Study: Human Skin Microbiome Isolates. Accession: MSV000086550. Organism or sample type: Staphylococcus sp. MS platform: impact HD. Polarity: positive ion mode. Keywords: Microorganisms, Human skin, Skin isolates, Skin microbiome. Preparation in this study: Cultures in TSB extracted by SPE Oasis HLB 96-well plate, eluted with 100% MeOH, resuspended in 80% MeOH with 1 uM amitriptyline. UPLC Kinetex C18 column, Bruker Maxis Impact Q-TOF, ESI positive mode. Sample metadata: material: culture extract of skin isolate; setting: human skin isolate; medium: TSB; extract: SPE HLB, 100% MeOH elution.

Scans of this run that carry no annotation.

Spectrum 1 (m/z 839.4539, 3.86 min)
- 169.112[234]
- 227.086[245]
- 263.127[159]
- 296.185[94]
- 310.129[198]
- 340.178[143]
- 342.172[96]
- 381.205[359]
- 382.208[78]
- 409.202[895]
- 410.204[207]
- 455.261[136]
- 480.278[237]
- 489.234[312]
- 490.238[82]
- 508.274[999]
- 509.276[304]
- 583.323[532]
- 584.323[199]
- 607.345[387]
- 608.347[157]
- 809.421[119]

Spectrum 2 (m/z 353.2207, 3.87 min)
- 98.032[50]
- 110.039[58]
- 120.052[99]
- 157.079[61]
- 179.097[93]
- 183.092[63]
- 195.044[49]
- 207.086[55]
- 211.034[66]
- 213.050[87]
- 228.062[50]
- 229.043[216]
- 235.094[80]
- 237.130[65]
- 247.069[51]
- 247.106[66]
- 310.086[47]
- 310.155[53]
- 333.193[51]
- 351.168[150]
- 351.205[870]
- 353.221[999]

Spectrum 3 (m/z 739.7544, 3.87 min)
- 70.030[230]
- 86.064[343]
- 120.054[250]
- 150.034[390]
- 183.129[251]
- 189.067[999]
- 199.089[290]
- 211.126[246]
- 227.086[599]
- 229.138[301]
- 245.113[170]
- 263.127[670]
- 340.178[183]
- 342.172[286]
- 455.261[319]
- 472.288[170]
- 489.235[320]
- 523.812[170]
- 583.324[877]
- 584.327[301]
- 718.364[183]
- 736.409[253]

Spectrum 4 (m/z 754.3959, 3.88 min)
- 86.064[21]
- 183.129[33]
- 189.067[48]
- 211.127[32]
- 229.139[23]
- 263.124[41]
- 360.182[52]
- 366.137[19]
- 379.137[24]
- 397.148[62]
- 413.166[24]
- 414.152[40]
- 512.263[89]
- 513.266[27]
- 566.274[18]
- 594.270[66]
- 595.273[22]
- 596.278[28]
- 736.383[58]
- 737.386[29]
- 752.398[91]
- 754.395[999]

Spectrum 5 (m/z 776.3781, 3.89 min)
- 70.030[14]
- 86.065[20]
- 147.052[24]
- 169.111[29]
- 183.128[14]
- 189.067[62]
- 197.109[13]
- 211.126[17]
- 221.074[22]
- 229.137[18]
- 244.114[189]
- 245.116[25]
- 263.125[21]
- 334.168[19]
- 360.182[46]
- 417.138[14]
- 431.222[26]
- 435.149[17]
- 440.245[22]
- 634.262[17]
- 774.383[70]
- 776.377[999]

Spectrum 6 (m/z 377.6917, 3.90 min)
- 81.036[300]
- 84.048[452]
- 102.062[296]
- 123.089[699]
- 124.093[199]
- 154.065[143]
- 161.105[750]
- 165.079[155]
- 166.064[158]
- 183.092[189]
- 186.071[155]
- 201.105[999]
- 215.032[146]
- 217.045[144]
- 242.195[310]
- 255.031[135]
- 280.131[217]
- 281.043[220]
- 299.060[165]
- 352.121[225]
- 361.276[149]
- 375.198[991]

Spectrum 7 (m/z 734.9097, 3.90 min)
- 70.030[39]
- 86.028[65]
- 86.064[130]
- 120.053[77]
- 171.054[45]
- 188.083[76]
- 189.067[999]
- 190.070[123]
- 211.128[60]
- 227.085[43]
- 229.138[86]
- 231.154[35]
- 263.126[72]
- 318.133[51]
- 342.160[36]
- 360.184[34]
- 583.325[46]
- 584.326[39]
- 636.332[46]
- 644.017[53]
- 652.409[40]
- 680.401[73]

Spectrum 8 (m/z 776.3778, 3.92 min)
- 70.031[15]
- 86.064[22]
- 120.053[15]
- 147.052[14]
- 169.112[20]
- 183.129[18]
- 189.068[57]
- 197.109[15]
- 221.074[20]
- 229.139[19]
- 244.114[153]
- 245.116[23]
- 263.125[24]
- 334.165[13]
- 360.183[22]
- 417.138[13]
- 431.223[16]
- 435.151[18]
- 440.245[16]
- 634.263[18]
- 774.382[71]
- 776.377[999]

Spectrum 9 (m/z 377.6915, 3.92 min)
- 81.037[219]
- 84.049[442]
- 100.010[106]
- 102.061[248]
- 123.090[371]
- 124.095[108]
- 129.075[161]
- 161.106[540]
- 165.079[197]
- 166.063[117]
- 201.103[487]
- 242.194[108]
- 280.130[145]
- 287.058[130]
- 299.057[211]
- 310.072[111]
- 344.246[170]
- 352.120[169]
- 357.192[104]
- 361.275[145]
- 364.126[132]
- 375.200[999]

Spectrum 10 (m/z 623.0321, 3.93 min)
- 86.064[43]
- 120.054[47]
- 171.055[41]
- 189.067[206]
- 269.924[45]
- 289.930[61]
- 331.944[135]
- 351.951[70]
- 353.947[50]
- 393.964[188]
- 395.961[51]
- 413.970[154]
- 415.967[110]
- 455.983[178]
- 457.979[56]
- 475.990[198]
- 477.986[343]
- 478.984[43]
- 540.004[905]
- 541.008[111]
- 558.015[316]
- 623.032[999]

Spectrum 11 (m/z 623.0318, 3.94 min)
- 86.028[62]
- 86.065[59]
- 120.053[62]
- 171.055[88]
- 171.091[64]
- 189.067[691]
- 190.070[69]
- 289.931[68]
- 318.135[92]
- 331.944[101]
- 351.950[91]
- 393.963[201]
- 413.971[143]
- 415.966[124]
- 455.982[159]
- 457.978[64]
- 475.991[236]
- 477.986[354]
- 540.004[933]
- 541.009[93]
- 558.015[319]
- 623.031[999]

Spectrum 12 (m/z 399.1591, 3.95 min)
- 110.042[16]
- 120.053[14]
- 129.075[15]
- 136.050[16]
- 167.038[105]
- 168.044[15]
- 181.055[14]
- 185.051[310]
- 186.056[55]
- 195.037[58]
- 213.048[257]
- 214.052[33]
- 221.089[14]
- 234.133[35]
- 248.103[144]
- 249.104[36]
- 266.114[999]
- 267.118[249]
- 268.120[14]
- 294.111[37]
- 359.192[16]
- 397.178[15]

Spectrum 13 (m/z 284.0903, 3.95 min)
- 91.021[15]
- 93.998[19]
- 103.024[35]
- 107.020[89]
- 112.011[92]
- 120.054[357]
- 121.997[20]
- 140.025[87]
- 147.056[13]
- 167.038[723]
- 168.042[79]
- 169.051[16]
- 185.051[999]
- 186.053[129]
- 195.037[79]
- 213.048[228]
- 214.051[42]
- 223.068[35]
- 238.082[210]
- 239.086[33]
- 241.080[66]
- 284.089[32]

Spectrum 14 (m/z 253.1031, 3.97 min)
- 86.064[420]
- 93.997[294]
- 112.010[999]
- 113.014[55]
- 121.011[71]
- 121.996[250]
- 135.065[80]
- 139.025[230]
- 140.010[444]
- 141.012[28]
- 149.085[25]
- 151.025[140]
- 152.033[24]
- 165.044[31]
- 181.056[32]
- 183.040[30]
- 189.081[71]
- 195.067[30]
- 207.094[409]
- 208.096[75]
- 227.065[38]
- 251.157[55]

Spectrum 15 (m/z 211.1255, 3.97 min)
- 70.030[225]
- 86.065[76]
- 91.021[27]
- 98.030[175]
- 114.063[142]
- 115.025[79]
- 138.102[186]
- 140.026[99]
- 154.050[355]
- 155.131[61]
- 166.041[50]
- 167.039[123]
- 168.045[45]
- 169.054[999]
- 170.058[79]
- 183.039[25]
- 183.127[72]
- 185.050[129]
- 192.048[93]
- 193.056[845]
- 194.059[96]
- 211.125[277]

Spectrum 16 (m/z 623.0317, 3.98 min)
- 86.027[65]
- 86.065[51]
- 120.053[43]
- 171.055[57]
- 189.067[402]
- 190.071[41]
- 289.931[77]
- 318.134[69]
- 331.944[109]
- 351.951[66]
- 393.963[212]
- 413.970[123]
- 415.967[116]
- 455.983[181]
- 457.979[53]
- 475.990[172]
- 477.984[330]
- 540.004[942]
- 541.007[86]
- 558.015[339]
- 559.019[42]
- 623.032[999]

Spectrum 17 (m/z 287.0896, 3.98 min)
- 70.031[25]
- 81.038[22]
- 93.038[21]
- 93.998[59]
- 103.025[65]
- 110.042[54]
- 112.010[237]
- 120.053[999]
- 121.057[83]
- 121.996[85]
- 130.041[23]
- 131.022[22]
- 133.074[22]
- 140.009[160]
- 141.025[30]
- 167.038[32]
- 168.042[39]
- 185.050[76]
- 186.052[114]
- 223.069[137]
- 241.082[192]
- 242.088[31]

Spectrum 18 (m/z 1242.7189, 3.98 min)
- 155.047[106]
- 171.054[84]
- 183.130[76]
- 189.068[88]
- 263.123[94]
- 318.133[102]
- 341.208[99]
- 360.184[126]
- 426.304[117]
- 431.226[102]
- 488.245[130]
- 573.338[145]
- 583.325[89]
- 601.334[341]
- 602.335[177]
- 789.418[492]
- 790.419[142]
- 884.525[123]
- 941.554[76]
- 1054.640[320]
- 1055.650[179]
- 1242.719[999]

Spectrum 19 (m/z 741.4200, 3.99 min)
- 86.065[23]
- 183.129[39]
- 189.067[17]
- 211.126[31]
- 227.101[97]
- 231.154[62]
- 255.098[484]
- 256.101[76]
- 283.095[961]
- 284.099[155]
- 285.100[22]
- 352.156[17]
- 380.153[999]
- 381.156[250]
- 382.159[38]
- 441.302[28]
- 465.246[105]
- 466.248[38]
- 493.241[296]
- 494.245[119]
- 606.328[53]
- 607.330[28]

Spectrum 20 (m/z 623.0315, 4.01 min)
- 189.067[88]
- 287.935[40]
- 289.931[74]
- 290.916[41]
- 331.943[106]
- 351.952[75]
- 352.937[41]
- 353.947[44]
- 373.956[38]
- 393.963[203]
- 395.960[47]
- 413.971[111]
- 415.966[140]
- 455.983[177]
- 457.980[53]
- 475.990[180]
- 477.986[372]
- 540.004[948]
- 541.006[104]
- 558.015[353]
- 623.032[999]

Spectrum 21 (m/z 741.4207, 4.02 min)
- 86.064[25]
- 183.129[31]
- 211.126[29]
- 227.101[99]
- 231.154[53]
- 255.098[490]
- 256.101[83]
- 283.095[999]
- 284.098[175]
- 285.101[19]
- 352.155[16]
- 380.152[874]
- 381.156[226]
- 382.158[30]
- 441.301[20]
- 465.246[92]
- 466.248[28]
- 493.240[233]
- 494.244[79]
- 495.248[16]
- 606.327[39]
- 607.332[21]

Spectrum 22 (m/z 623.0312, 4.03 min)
- 189.067[133]
- 269.923[43]
- 289.930[66]
- 331.944[110]
- 351.951[83]
- 353.945[45]
- 373.957[46]
- 393.962[212]
- 395.958[43]
- 413.970[117]
- 415.965[119]
- 455.983[164]
- 457.978[61]
- 475.989[205]
- 477.985[381]
- 540.004[932]
- 541.004[100]
- 558.014[300]
- 623.032[999]

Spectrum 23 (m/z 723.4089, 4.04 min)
- 70.030[129]
- 86.028[114]
- 86.064[223]
- 120.055[111]
- 129.076[162]
- 171.055[122]
- 183.130[157]
- 189.067[810]
- 227.102[164]
- 229.138[206]
- 231.154[125]
- 255.098[553]
- 263.125[127]
- 283.095[999]
- 284.100[193]
- 318.134[106]
- 342.159[158]
- 370.154[115]
- 380.153[734]
- 381.157[182]
- 493.238[121]
- 601.334[123]

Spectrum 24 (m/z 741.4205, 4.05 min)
- 70.030[52]
- 86.064[86]
- 129.077[58]
- 183.128[83]
- 189.068[77]
- 211.126[95]
- 227.102[131]
- 229.138[76]
- 231.153[73]
- 255.099[489]
- 256.103[105]
- 263.123[112]
- 283.095[999]
- 284.100[165]
- 360.184[65]
- 380.152[904]
- 381.156[249]
- 441.303[56]
- 465.245[98]
- 493.242[204]
- 494.243[106]
- 606.325[53]

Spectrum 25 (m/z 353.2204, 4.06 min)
- 72.046[65]
- 110.043[25]
- 120.056[25]
- 140.009[82]
- 175.065[72]
- 185.054[22]
- 185.111[45]
- 193.077[637]
- 194.080[56]
- 197.133[21]
- 207.094[35]
- 208.094[128]
- 209.097[31]
- 254.102[104]
- 255.104[25]
- 291.098[20]
- 306.193[28]
- 310.262[37]
- 335.208[59]
- 336.213[23]
- 351.205[289]
- 353.220[999]

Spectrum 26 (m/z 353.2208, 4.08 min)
- 72.046[31]
- 91.022[36]
- 117.031[75]
- 120.053[38]
- 140.009[38]
- 160.088[68]
- 181.077[38]
- 185.112[32]
- 193.077[273]
- 194.080[34]
- 203.087[43]
- 207.093[33]
- 208.094[495]
- 209.098[72]
- 235.152[36]
- 254.102[334]
- 255.106[75]
- 259.153[99]
- 310.259[33]
- 335.210[110]
- 351.205[270]
- 353.221[999]

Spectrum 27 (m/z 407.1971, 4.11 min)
- 120.054[6]
- 170.032[7]
- 263.068[8]
- 293.085[5]
- 308.110[8]
- 333.157[5]
- 350.124[10]
- 351.133[165]
- 352.134[35]
- 363.209[6]
- 405.221[13]
- 405.248[11]
- 407.197[999]

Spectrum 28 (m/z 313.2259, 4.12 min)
- 81.037[172]
- 83.017[123]
- 91.023[110]
- 93.039[220]
- 95.055[112]
- 99.050[155]
- 105.040[136]
- 107.057[194]
- 109.072[204]
- 119.058[134]
- 127.086[163]
- 133.076[113]
- 135.091[190]
- 141.103[999]
- 142.105[165]
- 145.077[134]
- 151.087[139]
- 153.104[159]
- 163.089[187]
- 169.101[197]
- 179.123[99]
- 277.202[328]

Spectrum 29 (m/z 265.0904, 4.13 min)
- 93.038[54]
- 107.055[35]
- 113.032[45]
- 119.057[36]
- 124.963[35]
- 130.974[169]
- 141.045[39]
- 142.978[42]
- 148.988[161]
- 160.990[37]
- 167.000[65]
- 169.006[42]
- 185.045[38]
- 195.074[56]
- 218.064[50]
- 237.087[58]
- 249.138[50]
- 263.084[109]
- 265.090[999]

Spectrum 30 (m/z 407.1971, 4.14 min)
- 107.055[5]
- 110.042[6]
- 120.053[15]
- 129.076[5]
- 155.057[6]
- 170.031[8]
- 202.022[6]
- 263.066[18]
- 281.077[7]
- 293.085[6]
- 308.109[8]
- 309.074[8]
- 322.131[8]
- 333.161[6]
- 335.042[10]
- 350.133[9]
- 351.132[141]
- 352.133[25]
- 369.182[6]
- 405.218[26]
- 405.253[24]
- 407.196[999]

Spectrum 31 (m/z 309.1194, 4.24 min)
- 91.024[45]
- 107.020[38]
- 107.056[34]
- 111.051[36]
- 115.007[179]
- 119.058[40]
- 121.041[34]
- 121.074[37]
- 123.052[27]
- 130.976[49]
- 145.077[47]
- 149.075[28]
- 157.077[50]
- 159.095[33]
- 161.047[53]
- 163.053[39]
- 165.102[29]
- 177.103[42]
- 185.047[35]
- 249.123[27]
- 307.174[142]
- 309.119[999]

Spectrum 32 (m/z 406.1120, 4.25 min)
- 105.040[38]
- 120.052[45]
- 167.049[73]
- 205.058[46]
- 206.064[60]
- 209.052[47]
- 233.055[83]
- 332.103[45]
- 333.117[82]
- 334.124[999]
- 335.128[306]
- 344.108[38]
- 345.116[87]
- 346.115[36]
- 360.102[101]
- 361.111[192]
- 362.120[354]
- 363.122[51]
- 388.101[113]
- 403.238[99]
- 404.242[50]
- 406.112[744]

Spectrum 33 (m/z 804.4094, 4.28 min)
- 70.030[8]
- 86.063[7]
- 127.059[6]
- 129.075[7]
- 227.085[6]
- 263.123[12]
- 289.103[6]
- 321.043[5]
- 334.202[6]
- 337.187[7]
- 360.179[5]
- 364.196[8]
- 375.254[7]
- 391.199[8]
- 445.170[12]
- 447.184[7]
- 463.182[15]
- 464.179[6]
- 662.293[16]
- 802.411[70]
- 804.408[999]

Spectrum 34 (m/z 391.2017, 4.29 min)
- 84.048[13]
- 86.062[8]
- 95.056[16]
- 100.009[7]
- 102.063[6]
- 110.041[8]
- 126.065[6]
- 161.107[18]
- 166.062[6]
- 183.092[8]
- 201.103[15]
- 209.043[8]
- 217.045[8]
- 227.026[7]
- 269.044[6]
- 270.228[11]
- 271.069[6]
- 299.059[13]
- 373.176[19]
- 374.177[6]
- 389.213[142]
- 391.201[999]

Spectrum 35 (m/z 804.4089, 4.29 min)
- 70.030[9]
- 86.063[6]
- 129.077[6]
- 155.056[6]
- 171.054[7]
- 189.067[12]
- 229.142[7]
- 244.114[6]
- 263.124[11]
- 321.047[6]
- 334.200[10]
- 336.177[7]
- 337.188[8]
- 364.202[8]
- 445.170[11]
- 447.183[8]
- 463.181[14]
- 464.186[8]
- 662.293[21]
- 663.296[10]
- 802.412[69]
- 804.409[999]

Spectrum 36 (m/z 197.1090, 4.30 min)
- 70.030[272]
- 72.046[186]
- 79.019[42]
- 91.023[59]
- 98.029[335]
- 101.049[38]
- 123.063[83]
- 124.085[518]
- 137.043[38]
- 141.113[149]
- 153.044[236]
- 154.050[999]
- 155.054[73]
- 169.112[379]
- 180.079[66]
- 195.095[74]
- 197.109[388]

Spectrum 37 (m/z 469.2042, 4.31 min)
- 84.050[41]
- 110.043[45]
- 129.076[43]
- 167.038[42]
- 185.051[134]
- 195.035[45]
- 213.047[154]
- 236.066[38]
- 238.082[51]
- 257.040[28]
- 264.100[111]
- 278.117[33]
- 280.133[50]
- 282.113[28]
- 292.096[402]
- 293.100[72]
- 306.113[88]
- 307.115[34]
- 310.107[999]
- 311.109[215]
- 324.124[316]
- 325.127[52]

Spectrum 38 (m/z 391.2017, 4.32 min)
- 84.048[21]
- 91.024[12]
- 100.010[19]
- 102.061[14]
- 105.041[16]
- 107.057[14]
- 119.057[30]
- 145.078[15]
- 148.989[16]
- 161.106[29]
- 168.080[14]
- 177.105[17]
- 183.096[16]
- 195.080[12]
- 201.103[16]
- 204.986[18]
- 209.045[30]
- 239.998[18]
- 297.134[20]
- 373.173[31]
- 389.214[528]
- 391.203[999]

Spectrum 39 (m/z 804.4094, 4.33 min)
- 70.031[26]
- 86.065[32]
- 115.059[18]
- 120.052[28]
- 127.061[18]
- 129.076[37]
- 136.051[31]
- 155.052[29]
- 171.056[34]
- 189.064[26]
- 197.110[22]
- 229.140[30]
- 244.113[17]
- 263.126[53]
- 264.130[19]
- 331.017[39]
- 360.181[19]
- 445.178[22]
- 463.185[20]
- 662.301[20]
- 802.415[69]
- 804.410[999]

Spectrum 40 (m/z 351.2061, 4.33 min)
- 100.009[65]
- 102.062[90]
- 105.038[66]
- 110.044[62]
- 124.046[93]
- 130.975[132]
- 145.076[112]
- 148.987[126]
- 161.077[67]
- 171.051[73]
- 185.113[166]
- 195.035[97]
- 195.082[76]
- 202.151[76]
- 213.047[220]
- 241.081[90]
- 264.065[68]
- 277.201[66]
- 295.213[89]
- 349.190[394]
- 349.228[145]
- 351.204[999]

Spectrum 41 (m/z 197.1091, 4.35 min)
- 70.031[482]
- 72.045[116]
- 92.988[41]
- 98.031[415]
- 100.045[42]
- 107.059[54]
- 109.067[41]
- 111.998[78]
- 117.041[46]
- 124.085[407]
- 127.059[58]
- 128.064[40]
- 130.974[59]
- 137.081[38]
- 141.114[91]
- 149.084[59]
- 152.081[46]
- 153.041[140]
- 154.051[999]
- 155.053[76]
- 169.111[327]
- 197.110[268]

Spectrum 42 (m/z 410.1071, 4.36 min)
- 128.021[46]
- 129.075[34]
- 156.020[30]
- 171.037[27]
- 226.137[24]
- 266.111[24]
- 269.124[20]
- 309.092[30]
- 319.178[28]
- 336.097[45]
- 337.099[31]
- 346.092[58]
- 348.104[23]
- 364.099[380]
- 365.105[134]
- 374.084[999]
- 375.087[287]
- 376.088[39]
- 392.094[261]
- 393.097[98]
- 407.232[28]
- 410.107[75]

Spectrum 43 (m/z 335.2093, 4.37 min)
- 79.021[16]
- 83.050[18]
- 86.064[29]
- 105.040[29]
- 109.071[17]
- 118.034[23]
- 120.053[15]
- 130.976[22]
- 139.089[14]
- 145.075[14]
- 167.041[14]
- 174.106[122]
- 188.074[14]
- 196.046[13]
- 220.116[158]
- 280.137[15]
- 303.115[21]
- 317.195[102]
- 321.238[17]
- 333.156[63]
- 333.194[93]
- 335.208[999]

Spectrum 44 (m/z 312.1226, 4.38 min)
- 140.025[37]
- 167.038[519]
- 168.041[78]
- 181.055[39]
- 185.050[999]
- 186.054[106]
- 187.057[13]
- 194.051[25]
- 195.036[93]
- 196.038[13]
- 213.048[285]
- 214.050[37]
- 248.103[173]
- 249.106[24]
- 266.115[533]
- 267.118[77]
- 268.121[11]
- 280.023[11]
- 295.048[51]
- 296.047[10]
- 298.032[11]
- 312.124[27]

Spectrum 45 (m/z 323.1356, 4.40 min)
- 91.021[26]
- 95.054[17]
- 98.952[32]
- 109.035[23]
- 121.035[17]
- 121.071[17]
- 130.976[35]
- 143.061[15]
- 148.992[17]
- 166.998[17]
- 181.055[19]
- 187.008[22]
- 223.030[16]
- 233.014[22]
- 246.967[19]
- 251.108[169]
- 252.115[49]
- 253.097[25]
- 262.128[15]
- 321.192[48]
- 321.233[23]
- 323.135[999]

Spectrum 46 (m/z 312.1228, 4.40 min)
- 93.041[11]
- 95.053[19]
- 130.975[14]
- 140.023[50]
- 167.038[501]
- 168.041[68]
- 181.057[34]
- 185.050[999]
- 186.054[96]
- 194.051[23]
- 195.036[69]
- 213.048[252]
- 214.050[28]
- 248.103[154]
- 249.103[23]
- 250.110[12]
- 266.114[541]
- 267.117[90]
- 268.119[22]
- 280.023[19]
- 295.046[65]
- 298.037[22]

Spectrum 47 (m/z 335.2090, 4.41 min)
- 93.040[53]
- 109.074[35]
- 113.031[35]
- 123.015[53]
- 128.957[36]
- 130.975[77]
- 136.049[34]
- 139.051[41]
- 147.093[40]
- 148.991[68]
- 159.091[45]
- 160.051[42]
- 166.998[38]
- 173.110[63]
- 174.106[61]
- 220.115[45]
- 235.124[35]
- 289.120[36]
- 317.192[64]
- 333.148[38]
- 333.191[262]
- 335.209[999]

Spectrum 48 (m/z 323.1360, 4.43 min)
- 91.023[9]
- 107.016[8]
- 130.976[22]
- 148.989[16]
- 165.064[8]
- 167.001[9]
- 167.048[11]
- 193.060[9]
- 205.020[23]
- 211.058[10]
- 211.081[13]
- 223.036[11]
- 233.107[9]
- 251.109[421]
- 252.113[51]
- 289.128[9]
- 321.192[17]
- 321.232[13]
- 323.136[999]

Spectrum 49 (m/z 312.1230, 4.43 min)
- 79.021[14]
- 120.053[15]
- 130.976[19]
- 140.025[30]
- 167.038[634]
- 168.041[78]
- 181.054[39]
- 185.051[999]
- 186.053[98]
- 194.052[22]
- 195.036[95]
- 196.040[17]
- 213.048[238]
- 214.051[32]
- 248.104[152]
- 249.105[40]
- 266.114[504]
- 267.118[84]
- 280.025[26]
- 295.048[110]
- 298.036[35]
- 312.119[30]

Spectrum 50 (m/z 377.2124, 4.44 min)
- 70.031[42]
- 84.048[55]
- 86.063[35]
- 110.039[33]
- 113.033[33]
- 119.058[26]
- 120.053[46]
- 129.077[68]
- 130.977[100]
- 136.051[48]
- 148.989[78]
- 159.094[35]
- 160.054[27]
- 167.006[29]
- 186.089[28]
- 211.124[36]
- 235.106[34]
- 237.050[56]
- 240.032[29]
- 375.206[68]
- 375.241[158]
- 377.213[999]

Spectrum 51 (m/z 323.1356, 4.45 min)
- 81.037[22]
- 115.007[24]
- 120.054[21]
- 130.975[66]
- 131.058[21]
- 147.092[24]
- 148.988[61]
- 164.086[21]
- 165.068[38]
- 166.997[23]
- 179.084[24]
- 194.098[20]
- 211.041[21]
- 233.022[33]
- 251.027[21]
- 251.110[478]
- 252.116[50]
- 304.177[21]
- 321.144[24]
- 321.192[54]
- 323.136[999]

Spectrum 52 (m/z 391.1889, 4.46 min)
- 147.056[23]
- 154.993[48]
- 181.048[22]
- 195.064[19]
- 210.052[24]
- 211.061[276]
- 212.064[40]
- 227.056[67]
- 228.061[18]
- 303.092[18]
- 318.117[86]
- 319.120[36]
- 335.124[213]
- 336.126[49]
- 359.159[368]
- 360.163[101]
- 361.158[37]
- 374.183[776]
- 375.186[242]
- 376.185[63]
- 389.213[88]
- 391.187[999]

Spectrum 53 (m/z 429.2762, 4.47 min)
- 70.031[26]
- 79.019[9]
- 115.058[12]
- 120.054[14]
- 130.974[9]
- 133.039[58]
- 134.040[10]
- 148.990[11]
- 154.041[8]
- 165.104[9]
- 166.998[13]
- 171.041[31]
- 223.034[14]
- 231.106[10]
- 278.157[17]
- 280.175[18]
- 333.154[12]
- 357.195[8]
- 387.225[98]
- 388.232[15]
- 427.239[21]
- 429.276[999]

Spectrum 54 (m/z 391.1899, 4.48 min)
- 147.056[26]
- 154.992[53]
- 165.069[21]
- 170.989[24]
- 181.048[35]
- 195.065[27]
- 211.061[279]
- 212.062[30]
- 227.057[70]
- 303.092[36]
- 318.117[94]
- 319.121[32]
- 335.123[195]
- 336.126[40]
- 359.159[358]
- 360.163[98]
- 361.159[26]
- 374.182[729]
- 375.187[215]
- 376.183[39]
- 389.216[112]
- 391.188[999]

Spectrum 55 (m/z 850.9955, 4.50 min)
- 86.064[277]
- 169.111[442]
- 183.128[335]
- 189.067[162]
- 211.125[316]
- 231.153[534]
- 310.201[140]
- 324.217[202]
- 338.125[437]
- 341.168[205]
- 391.189[115]
- 409.201[334]
- 437.198[999]
- 438.201[187]
- 441.303[410]
- 442.301[126]
- 550.284[438]
- 551.287[147]
- 607.307[149]
- 644.006[290]
- 730.957[140]
- 792.450[121]

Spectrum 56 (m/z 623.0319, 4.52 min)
- 289.930[59]
- 331.944[99]
- 351.952[63]
- 353.947[44]
- 393.963[186]
- 395.959[38]
- 413.971[143]
- 415.965[127]
- 455.983[194]
- 457.978[64]
- 475.989[205]
- 477.985[300]
- 540.004[926]
- 541.007[103]
- 558.015[304]
- 623.031[999]

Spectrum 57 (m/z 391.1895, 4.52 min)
- 84.051[82]
- 86.064[98]
- 110.042[94]
- 119.060[101]
- 120.053[121]
- 130.976[96]
- 147.057[88]
- 148.991[146]
- 177.065[92]
- 197.112[129]
- 211.059[279]
- 227.059[134]
- 262.061[77]
- 318.120[115]
- 321.122[80]
- 335.119[105]
- 359.157[434]
- 360.168[145]
- 374.183[804]
- 375.186[286]
- 376.187[85]
- 389.215[999]

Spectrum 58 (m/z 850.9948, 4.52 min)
- 70.030[26]
- 86.065[49]
- 169.112[113]
- 171.055[23]
- 183.129[45]
- 189.067[25]
- 211.126[73]
- 231.153[124]
- 324.218[51]
- 338.126[45]
- 409.200[80]
- 410.208[22]
- 437.189[999]
- 438.192[283]
- 439.194[44]
- 441.303[78]
- 550.286[67]
- 551.293[28]
- 607.303[28]
- 608.314[22]
- 630.842[25]
- 644.012[22]

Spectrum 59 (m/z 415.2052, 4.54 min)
- 91.023[45]
- 103.024[16]
- 104.031[15]
- 105.040[13]
- 107.056[109]
- 108.059[14]
- 117.042[24]
- 119.058[999]
- 120.061[129]
- 133.039[22]
- 135.055[143]
- 136.058[12]

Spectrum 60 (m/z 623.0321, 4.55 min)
- 289.929[67]
- 329.949[45]
- 331.943[100]
- 351.951[86]
- 393.963[232]
- 395.959[47]
- 413.970[136]
- 415.966[138]
- 437.188[47]
- 455.981[183]
- 457.979[59]
- 475.989[227]
- 477.985[365]
- 540.004[988]
- 541.006[112]
- 558.014[324]
- 623.033[999]

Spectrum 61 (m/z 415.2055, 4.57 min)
- 91.023[53]
- 103.024[11]
- 104.033[11]
- 105.039[11]
- 107.057[78]
- 108.059[14]
- 117.043[17]
- 119.058[999]
- 120.061[130]
- 133.039[22]
- 135.055[147]
- 136.059[14]

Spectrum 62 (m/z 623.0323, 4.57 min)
- 287.935[39]
- 289.930[63]
- 291.926[40]
- 331.944[101]
- 351.951[91]
- 353.945[47]
- 393.963[185]
- 395.961[44]
- 413.972[124]
- 415.966[133]
- 455.983[191]
- 457.980[56]
- 475.990[218]
- 477.985[344]
- 478.982[42]
- 540.003[935]
- 541.006[87]
- 558.015[306]
- 623.032[999]

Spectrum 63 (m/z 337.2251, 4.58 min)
- 93.037[53]
- 109.074[52]
- 148.991[34]
- 177.070[75]
- 180.037[42]
- 285.126[61]
- 294.233[46]
- 318.245[50]
- 319.214[33]
- 335.209[999]
- 337.224[487]
